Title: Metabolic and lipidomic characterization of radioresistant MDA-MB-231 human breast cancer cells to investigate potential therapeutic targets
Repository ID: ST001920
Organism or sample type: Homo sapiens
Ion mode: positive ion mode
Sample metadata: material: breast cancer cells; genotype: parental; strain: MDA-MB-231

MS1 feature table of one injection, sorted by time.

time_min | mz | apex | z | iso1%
0.23 | 626.8 | 2.5e4 | - | -
0.23 | 768.4 | 2.5e4 | 1 | 74
0.23 | 790.0 | 2.3e4 | - | -
0.23 | 685.3 | 2.1e4 | - | -
0.23 | 842.2 | 2.0e4 | - | -
0.23 | 894.9 | 2.0e4 | - | -
0.23 | 643.1 | 1.8e4 | - | -
0.23 | 531.8 | 1.8e4 | - | -
0.23 | 676.1 | 1.8e4 | - | -
0.23 | 921.1 | 1.7e4 | - | -
0.23 | 1032.9 | 1.7e4 | - | -
0.23 | 834.4 | 2.4e4 | - | -
0.23 | 832.1 | 2.0e4 | - | -
0.24 | 794.3 | 2.2e4 | - | -
0.24 | 684.1 | 2.0e4 | - | -
0.24 | 1169.3 | 1.9e4 | - | -
0.24 | 704.6 | 1.7e4 | - | -
0.24 | 563.0 | 3.2e4 | - | -
0.24 | 508.7 | 3.1e4 | - | -
0.24 | 585.0 | 2.2e4 | - | -
0.24 | 684.1 | 2.0e4 | - | -
0.24 | 1099.1 | 2.0e4 | - | -
0.24 | 577.3 | 1.9e4 | - | -
0.24 | 1015.4 | 1.7e4 | 1 | 91
0.24 | 563.2 | 3.4e4 | - | -
0.24 | 1009.1 | 3.3e4 | - | -
0.24 | 522.9 | 2.1e4 | - | -
0.24 | 1041.5 | 1.7e4 | - | -
0.24 | 833.5 | 2.2e4 | - | -
0.24 | 626.3 | 2.0e4 | - | -
0.24 | 627.9 | 1.8e4 | - | -
0.24 | 734.5 | 3.3e4 | - | -
0.24 | 595.2 | 3.0e4 | - | -
0.24 | 1036.1 | 2.9e4 | - | -
0.24 | 757.8 | 2.2e4 | - | -
0.25 | 746.7 | 3.4e4 | 1 | 60
0.25 | 833.0 | 2.5e4 | - | -
0.25 | 772.7 | 2.3e4 | - | -
0.25 | 824.9 | 2.1e4 | - | -
0.25 | 480.6 | 2.0e4 | - | -
0.25 | 824.1 | 2.0e4 | - | -
0.25 | 848.7 | 2.0e4 | 1 | 46
0.25 | 600.5 | 1.9e4 | - | -
0.25 | 592.5 | 2.9e4 | - | -
0.25 | 641.1 | 2.4e4 | - | -
0.25 | 718.6 | 2.3e4 | - | -
0.25 | 798.6 | 2.2e4 | - | -
0.25 | 577.1 | 2.2e4 | - | -
0.25 | 986.3 | 2.0e4 | - | -
0.25 | 640.0 | 1.9e4 | - | -
0.25 | 791.2 | 1.8e4 | - | -
0.25 | 648.9 | 1.7e4 | - | -
0.25 | 1055.8 | 1.7e4 | - | -
0.25 | 1009.7 | 3.4e4 | - | -
0.25 | 733.5 | 3.3e4 | - | -
0.25 | 798.7 | 2.3e4 | - | -
0.25 | 626.3 | 2.0e4 | - | -
0.25 | 627.8 | 1.9e4 | - | -
0.25 | 632.7 | 1.8e4 | - | -
0.25 | 1072.4 | 1.7e4 | - | -
0.25 | 896.1 | 2.8e4 | - | -
0.25 | 808.5 | 2.4e4 | - | -
0.25 | 752.4 | 2.2e4 | - | -
0.25 | 814.6 | 2.1e4 | - | -
0.25 | 1033.2 | 1.9e4 | - | -
0.26 | 895.4 | 2.7e4 | - | -
0.26 | 832.8 | 2.4e4 | - | -
0.26 | 797.5 | 1.9e4 | - | -
0.26 | 609.0 | 3.4e4 | - | -
0.26 | 611.5 | 2.9e4 | - | -
0.26 | 612.2 | 2.7e4 | - | -
0.26 | 795.3 | 2.2e4 | - | -
0.26 | 814.6 | 2.1e4 | - | -
0.26 | 625.3 | 2.4e4 | - | -
0.26 | 822.7 | 2.3e4 | - | -
0.26 | 504.5 | 2.1e4 | - | -
0.26 | 522.5 | 1.9e4 | - | -
0.26 | 822.9 | 2.5e4 | - | -
0.26 | 594.5 | 3.1e4 | - | -
0.26 | 776.6 | 2.7e4 | - | -
0.26 | 579.7 | 2.6e4 | - | -
0.26 | 730.5 | 2.5e4 | - | -
0.26 | 591.1 | 2.2e4 | - | -
0.26 | 822.3 | 2.0e4 | - | -
0.26 | 533.3 | 1.8e4 | - | -
0.26 | 809.4 | 1.8e4 | - | -
0.26 | 763.0 | 1.8e4 | - | -
0.26 | 1042.7 | 1.7e4 | - | -
0.27 | 758.2 | 3.1e4 | - | -
0.27 | 1008.9 | 3.0e4 | - | -
0.27 | 576.7 | 2.8e4 | - | -
0.27 | 608.1 | 2.8e4 | - | -
0.27 | 768.5 | 2.4e4 | - | -
0.27 | 823.4 | 2.2e4 | - | -
0.27 | 718.8 | 1.9e4 | - | -
0.27 | 591.8 | 1.9e4 | - | -
0.27 | 598.9 | 1.8e4 | - | -
0.27 | 686.2 | 1.7e4 | - | -
0.27 | 795.6 | 2.1e4 | - | -
0.27 | 754.5 | 1.7e4 | - | -
0.27 | 640.9 | 2.3e4 | - | -
0.27 | 1035.6 | 2.0e4 | - | -
0.27 | 735.5 | 1.9e4 | - | -
0.27 | 824.7 | 1.9e4 | - | -
0.27 | 522.3 | 2.0e4 | - | -
0.27 | 706.1 | 1.7e4 | - | -
0.27 | 578.9 | 3.3e4 | - | -
0.27 | 607.5 | 2.1e4 | - | -
0.27 | 1037.6 | 2.0e4 | - | -
0.27 | 828.6 | 1.9e4 | - | -
0.28 | 808.8 | 2.6e4 | - | -
0.28 | 613.1 | 2.4e4 | - | -
0.28 | 812.6 | 2.3e4 | - | -
0.28 | 806.3 | 2.0e4 | - | -
0.28 | 744.5 | 1.9e4 | - | -
0.28 | 1007.2 | 1.7e4 | 1 | 88
0.28 | 596.8 | 1.7e4 | - | -
0.28 | 578.2 | 2.8e4 | - | -
0.28 | 821.3 | 2.7e4 | - | -
0.28 | 783.4 | 1.8e4 | - | -
0.28 | 621.3 | 1.7e4 | - | -
0.28 | 769.5 | 1.7e4 | - | -
0.28 | 626.1 | 2.3e4 | - | -
0.28 | 833.0 | 2.3e4 | - | -
0.28 | 706.5 | 2.2e4 | - | -
0.28 | 960.1 | 2.0e4 | - | -
0.28 | 504.6 | 1.9e4 | - | -
0.28 | 985.1 | 2.8e4 | - | -
0.28 | 824.1 | 2.1e4 | - | -
0.28 | 748.5 | 2.0e4 | - | -
0.28 | 773.4 | 1.9e4 | - | -
0.28 | 816.8 | 2.9e4 | - | -
0.28 | 733.8 | 2.2e4 | - | -
0.28 | 805.7 | 2.1e4 | - | -
0.29 | 792.2 | 2.1e4 | - | -
0.29 | 684.1 | 1.8e4 | - | -
0.29 | 897.3 | 1.8e4 | - | -
0.29 | 679.9 | 1.7e4 | - | -
0.29 | 595.9 | 2.5e4 | - | -
0.29 | 684.2 | 2.2e4 | - | -
0.29 | 1033.2 | 1.9e4 | - | -
0.29 | 537.0 | 1.7e4 | - | -
0.29 | 806.0 | 1.7e4 | - | -
0.29 | 759.4 | 3.0e4 | - | -
0.29 | 815.1 | 2.9e4 | - | -
0.29 | 626.9 | 2.6e4 | - | -
0.29 | 614.9 | 2.4e4 | 1 | 55
0.29 | 799.4 | 2.3e4 | - | -
0.29 | 564.0 | 2.0e4 | - | -
0.29 | 823.8 | 1.9e4 | - | -
0.29 | 1128.4 | 1.9e4 | - | -
0.29 | 1056.8 | 1.9e4 | 1 | 80
0.29 | 780.4 | 1.7e4 | - | -
0.29 | 595.2 | 3.5e4 | - | -
0.29 | 1042.9 | 1.8e4 | - | -
0.29 | 776.4 | 1.7e4 | - | -
0.29 | 1041.7 | 1.7e4 | - | -
0.29 | 627.0 | 3.0e4 | - | -
0.29 | 790.1 | 2.5e4 | - | -
0.29 | 817.8 | 2.3e4 | - | -
0.29 | 522.9 | 1.8e4 | - | -
0.29 | 680.2 | 1.7e4 | - | -
0.29 | 642.8 | 1.7e4 | - | -
0.30 | 816.3 | 3.0e4 | - | -
0.30 | 594.8 | 3.0e4 | - | -
0.30 | 508.6 | 2.6e4 | - | -
0.30 | 806.6 | 2.3e4 | - | -
0.30 | 1014.6 | 2.3e4 | - | -
0.30 | 704.5 | 2.0e4 | - | -
0.30 | 718.4 | 2.4e4 | - | -
0.30 | 1036.5 | 2.3e4 | 1 | 77
0.30 | 564.1 | 2.2e4 | - | -
0.30 | 792.4 | 1.7e4 | - | -
0.30 | 597.0 | 1.7e4 | - | -
0.30 | 815.0 | 2.5e4 | - | -
0.30 | 814.5 | 2.1e4 | - | -
0.30 | 642.2 | 1.7e4 | - | -
0.30 | 532.2 | 3.0e4 | 1 | 51
0.30 | 799.9 | 3.0e4 | - | -
0.30 | 576.2 | 2.4e4 | - | -
0.30 | 617.1 | 1.7e4 | - | -
0.31 | 625.1 | 2.4e4 | - | -
0.31 | 985.2 | 2.3e4 | - | -
0.31 | 1035.2 | 2.2e4 | - | -
0.31 | 638.8 | 1.7e4 | - | -
0.31 | 784.3 | 2.6e4 | - | -
0.31 | 784.0 | 2.3e4 | - | -
0.31 | 841.8 | 1.7e4 | 1 | 72
0.31 | 592.9 | 3.4e4 | - | -
0.31 | 593.2 | 2.8e4 | - | -
0.31 | 774.7 | 2.3e4 | - | -
0.31 | 796.2 | 2.3e4 | 1 | 68
0.31 | 585.2 | 2.0e4 | - | -
0.31 | 795.0 | 1.9e4 | - | -
0.31 | 504.6 | 1.9e4 | - | -
0.31 | 591.6 | 1.7e4 | - | -
0.31 | 594.3 | 3.2e4 | - | -
0.31 | 791.0 | 2.6e4 | - | -
0.31 | 810.6 | 2.2e4 | - | -
0.31 | 797.2 | 2.1e4 | - | -
0.31 | 615.0 | 2.0e4 | - | -
0.31 | 811.6 | 2.0e4 | - | -
0.31 | 832.1 | 1.8e4 | - | -
0.31 | 1042.1 | 1.7e4 | - | -
0.32 | 595.1 | 3.4e4 | - | -
0.32 | 820.6 | 2.9e4 | - | -
0.32 | 1168.4 | 2.6e4 | - | -
0.32 | 1008.7 | 2.4e4 | - | -
0.32 | 834.5 | 1.9e4 | - | -
0.32 | 1071.7 | 1.7e4 | - | -
0.32 | 785.4 | 3.3e4 | - | -
0.32 | 610.0 | 3.1e4 | - | -
0.32 | 835.5 | 2.2e4 | - | -
0.32 | 686.1 | 1.9e4 | - | -
0.32 | 790.7 | 1.8e4 | - | -
0.32 | 780.6 | 1.8e4 | - | -
0.32 | 576.5 | 2.5e4 | - | -
0.32 | 1041.7 | 2.1e4 | - | -
0.32 | 719.8 | 1.9e4 | - | -
0.32 | 625.9 | 1.8e4 | - | -
0.32 | 613.0 | 2.4e4 | - | -
0.32 | 896.1 | 2.3e4 | - | -
0.32 | 706.5 | 2.3e4 | - | -
0.32 | 577.7 | 2.2e4 | - | -
0.32 | 1035.3 | 2.0e4 | - | -
0.32 | 1031.8 | 3.2e4 | - | -
0.32 | 816.1 | 2.5e4 | - | -
0.32 | 759.6 | 2.5e4 | - | -
0.32 | 768.5 | 2.4e4 | - | -
0.32 | 579.7 | 2.1e4 | - | -
0.32 | 791.6 | 2.1e4 | - | -
0.32 | 824.7 | 2.0e4 | - | -
0.32 | 596.5 | 2.0e4 | - | -
0.32 | 798.1 | 1.9e4 | - | -
0.32 | 1015.3 | 1.8e4 | - | -
0.32 | 735.4 | 1.8e4 | - | -
0.33 | 585.4 | 2.4e4 | - | -
0.33 | 595.9 | 2.4e4 | - | -
0.33 | 733.8 | 2.3e4 | - | -
0.33 | 707.5 | 2.0e4 | 1 | 53
0.33 | 894.6 | 1.9e4 | - | -
0.33 | 826.2 | 1.8e4 | - | -
0.33 | 746.6 | 3.1e4 | 1 | 59
0.33 | 625.1 | 2.5e4 | - | -
0.33 | 622.8 | 2.4e4 | - | -
0.33 | 782.7 | 2.4e4 | - | -
0.33 | 639.2 | 2.1e4 | - | -
0.33 | 825.3 | 1.8e4 | - | -
0.33 | 1039.3 | 1.7e4 | 1 | 71
0.33 | 578.8 | 3.3e4 | - | -
0.33 | 985.7 | 2.4e4 | - | -
0.33 | 822.6 | 2.3e4 | - | -
0.33 | 808.3 | 1.9e4 | - | -
0.33 | 609.1 | 3.4e4 | - | -
0.33 | 821.0 | 2.9e4 | - | -
0.33 | 895.7 | 2.4e4 | - | -
0.33 | 1026.5 | 2.0e4 | 1 | 71
0.33 | 606.6 | 2.0e4 | - | -
0.33 | 1088.1 | 1.9e4 | - | -
0.33 | 607.2 | 1.8e4 | - | -
0.33 | 578.3 | 3.1e4 | - | -
0.33 | 585.1 | 2.5e4 | - | -
0.33 | 775.0 | 2.2e4 | - | -
0.33 | 612.8 | 2.2e4 | 1 | 55
0.33 | 987.3 | 2.0e4 | 1 | 61
0.33 | 642.2 | 1.8e4 | - | -
0.33 | 704.7 | 1.8e4 | - | -
0.34 | 592.8 | 3.4e4 | - | -
0.34 | 782.5 | 3.1e4 | - | -
0.34 | 718.4 | 2.6e4 | - | -
0.34 | 607.7 | 2.1e4 | - | -
0.34 | 718.6 | 2.0e4 | - | -
0.34 | 792.3 | 1.8e4 | - | -
0.34 | 1036.7 | 2.1e4 | - | -
0.34 | 806.3 | 1.9e4 | - | -
0.34 | 631.2 | 1.8e4 | 1 | 59
0.34 | 1168.9 | 1.7e4 | - | -
0.34 | 576.5 | 2.5e4 | - | -
0.34 | 811.0 | 2.0e4 | - | -
0.34 | 532.5 | 1.8e4 | - | -
0.34 | 782.2 | 1.7e4 | - | -
0.34 | 833.1 | 2.9e4 | - | -
0.34 | 617.0 | 2.3e4 | - | -
0.34 | 822.4 | 2.2e4 | - | -
0.34 | 563.2 | 3.5e4 | - | -
0.34 | 719.9 | 2.6e4 | - | -
0.34 | 783.6 | 2.4e4 | - | -
0.34 | 812.7 | 2.1e4 | - | -
0.34 | 799.2 | 1.7e4 | - | -
0.34 | 773.5 | 1.7e4 | - | -
0.35 | 833.3 | 2.2e4 | - | -
0.35 | 735.6 | 2.0e4 | - | -
0.35 | 764.2 | 1.9e4 | - | -
0.35 | 628.6 | 1.7e4 | - | -
0.35 | 627.1 | 2.9e4 | - | -
0.35 | 815.5 | 2.3e4 | - | -
0.35 | 579.4 | 2.3e4 | - | -
0.35 | 798.5 | 2.2e4 | - | -
0.35 | 834.4 | 2.1e4 | - | -
0.35 | 680.1 | 2.1e4 | - | -
0.35 | 822.9 | 2.1e4 | - | -
0.35 | 777.5 | 1.8e4 | 1 | 71
0.35 | 797.1 | 1.8e4 | - | -
0.35 | 809.4 | 1.8e4 | - | -
0.35 | 575.9 | 1.7e4 | - | -
0.35 | 614.2 | 1.7e4 | - | -
0.35 | 817.0 | 3.4e4 | - | -
0.35 | 815.4 | 2.8e4 | - | -
0.35 | 684.0 | 2.3e4 | - | -
0.35 | 986.3 | 2.3e4 | - | -
0.35 | 782.7 | 2.2e4 | - | -
0.35 | 687.8 | 1.8e4 | - | -
0.35 | 641.2 | 1.8e4 | - | -
0.35 | 704.4 | 2.6e4 | - | -
0.35 | 562.7 | 2.3e4 | - | -
0.35 | 931.7 | 2.3e4 | - | -
0.35 | 624.4 | 2.2e4 | - | -
0.35 | 722.4 | 2.1e4 | - | -
0.35 | 780.5 | 2.0e4 | - | -
0.35 | 959.8 | 2.0e4 | 1 | 64
0.35 | 835.2 | 2.0e4 | - | -
0.35 | 794.2 | 1.8e4 | - | -
0.35 | 480.7 | 1.8e4 | - | -
0.35 | 721.0 | 1.7e4 | - | -
0.35 | 592.6 | 3.1e4 | - | -
0.35 | 796.7 | 2.1e4 | - | -
0.35 | 986.3 | 2.0e4 | - | -
0.36 | 1036.0 | 2.8e4 | - | -
0.36 | 615.1 | 2.5e4 | - | -
0.36 | 811.6 | 2.3e4 | - | -
0.36 | 825.4 | 1.8e4 | - | -
0.36 | 734.5 | 2.9e4 | - | -
0.36 | 532.1 | 2.9e4 | - | -
0.36 | 785.4 | 2.7e4 | - | -
0.36 | 768.5 | 2.3e4 | - | -
0.36 | 703.7 | 2.3e4 | - | -
0.36 | 832.7 | 2.2e4 | - | -
0.36 | 748.3 | 1.9e4 | - | -
0.36 | 632.9 | 1.9e4 | - | -
0.36 | 612.7 | 1.9e4 | - | -
0.36 | 897.0 | 1.8e4 | - | -
0.36 | 772.5 | 1.8e4 | - | -
0.36 | 642.9 | 1.8e4 | - | -
0.36 | 1042.8 | 2.0e4 | - | -
0.36 | 600.9 | 1.8e4 | - | -
0.36 | 1170.2 | 1.7e4 | - | -
0.36 | 825.8 | 1.7e4 | - | -
0.36 | 759.7 | 3.3e4 | - | -
0.36 | 611.9 | 2.4e4 | - | -
0.36 | 608.1 | 2.3e4 | - | -
0.36 | 814.8 | 2.2e4 | - | -
0.36 | 747.3 | 2.1e4 | - | -
0.36 | 796.4 | 2.0e4 | - | -
0.36 | 677.2 | 1.7e4 | - | -
0.36 | 611.6 | 2.6e4 | - | -
0.36 | 808.5 | 2.6e4 | - | -
0.36 | 808.5 | 2.3e4 | - | -
0.36 | 895.5 | 2.3e4 | - | -
0.36 | 894.9 | 2.0e4 | - | -
0.36 | 806.4 | 2.0e4 | - | -
0.36 | 623.1 | 2.0e4 | - | -
0.36 | 598.1 | 1.7e4 | - | -
0.37 | 785.3 | 3.0e4 | - | -
0.37 | 641.0 | 2.7e4 | - | -
0.37 | 1169.4 | 2.4e4 | - | -
0.37 | 985.4 | 2.2e4 | - | -
0.37 | 833.4 | 1.9e4 | - | -
0.37 | 676.1 | 1.8e4 | - | -
0.37 | 580.8 | 1.7e4 | - | -
0.37 | 609.6 | 2.9e4 | - | -
0.37 | 706.5 | 2.4e4 | 1 | 54
0.37 | 597.0 | 1.9e4 | - | -
0.37 | 685.1 | 1.8e4 | - | -
0.37 | 783.0 | 1.7e4 | - | -
0.37 | 704.8 | 2.0e4 | - | -
0.37 | 836.6 | 1.7e4 | - | -
0.37 | 1034.3 | 2.3e4 | - | -
0.37 | 810.0 | 2.0e4 | - | -
0.37 | 522.2 | 1.9e4 | - | -
0.37 | 480.5 | 1.9e4 | - | -
0.37 | 793.2 | 1.7e4 | - | -
0.38 | 578.1 | 2.4e4 | - | -
0.38 | 720.0 | 2.2e4 | - | -
0.38 | 627.8 | 1.7e4 | - | -
0.38 | 609.2 | 3.3e4 | - | -
0.38 | 759.9 | 3.0e4 | - | -
0.38 | 609.8 | 2.9e4 | - | -
0.38 | 799.2 | 2.5e4 | - | -
0.38 | 718.4 | 2.4e4 | - | -
0.38 | 721.4 | 2.4e4 | - | -
0.38 | 776.8 | 2.0e4 | - | -
0.38 | 564.3 | 2.3e4 | - | -
0.38 | 794.7 | 1.9e4 | - | -
0.38 | 836.0 | 1.8e4 | - | -
0.38 | 671.4 | 1.8e4 | - | -
0.38 | 608.4 | 3.2e4 | - | -
0.38 | 624.9 | 2.5e4 | - | -
0.38 | 590.8 | 2.3e4 | 1 | 49
0.38 | 577.0 | 2.0e4 | - | -
0.38 | 776.7 | 2.0e4 | - | -
